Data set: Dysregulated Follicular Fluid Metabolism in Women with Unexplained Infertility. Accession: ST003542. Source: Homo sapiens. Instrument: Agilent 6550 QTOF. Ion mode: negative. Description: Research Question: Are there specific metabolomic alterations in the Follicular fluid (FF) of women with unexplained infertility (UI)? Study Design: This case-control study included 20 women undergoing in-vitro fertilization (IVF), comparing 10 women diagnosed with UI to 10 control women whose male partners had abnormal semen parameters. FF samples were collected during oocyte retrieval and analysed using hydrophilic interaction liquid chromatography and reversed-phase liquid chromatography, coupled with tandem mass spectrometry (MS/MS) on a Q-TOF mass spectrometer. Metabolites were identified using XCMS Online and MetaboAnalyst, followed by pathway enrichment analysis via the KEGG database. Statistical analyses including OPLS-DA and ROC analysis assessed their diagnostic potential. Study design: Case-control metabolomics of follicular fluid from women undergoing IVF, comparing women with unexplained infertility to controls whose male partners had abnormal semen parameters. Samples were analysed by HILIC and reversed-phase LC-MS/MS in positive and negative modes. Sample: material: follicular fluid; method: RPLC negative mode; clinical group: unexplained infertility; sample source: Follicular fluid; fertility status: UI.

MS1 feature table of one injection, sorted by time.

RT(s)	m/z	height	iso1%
1333	192.8817	6.2e2	-
1333	212.8907	5.5e2	-
1333	209.8287	5.1e2	-
1333	340.9948	4.8e2	-
1333	262.9866	3.3e2	-
1336	202.7979	6.1e2	-
1336	165.8346	5.6e2	-
1336	228.8485	4.5e2	-
1336	266.9792	4.2e2	-
1336	214.8511	3.6e2	-
1337	268.7909	6.8e2	-
1337	318.9736	3.4e2	-
1338	250.8973	7.1e2	-
1338	244.9818	4.3e2	-
1338	263.8431	4.1e2	-
1338	126.9990	3.3e2	-
1339	159.8422	9.4e2	-
1339	212.8515	4.7e2	-
1339	286.9871	4.4e2	-
1339	330.9990	4.1e2	-
1339	136.8607	4.0e2	-
1340	264.7751	8.7e2	-
1340	217.8444	8.2e2	-
1340	312.9049	5.7e2	-
1340	137.0220	3.3e2	-
1341	266.7936	7.7e2	-
1341	120.9346	6.1e2	-
1341	115.9174	5.2e2	-
1341	212.8886	5.2e2	-
1341	276.9846	4.8e2	-
1341	196.9390	4.3e2	-
1341	173.8373	3.6e2	-
1342	180.9695	1.0e3	-
1342	274.9880	4.4e2	-
1342	260.9183	4.4e2	-
1342	258.9932	4.3e2	-
1342	144.9875	3.5e2	-
1342	206.8166	3.5e2	-
1342	306.9969	3.3e2	-
1342	210.8369	3.2e2	-
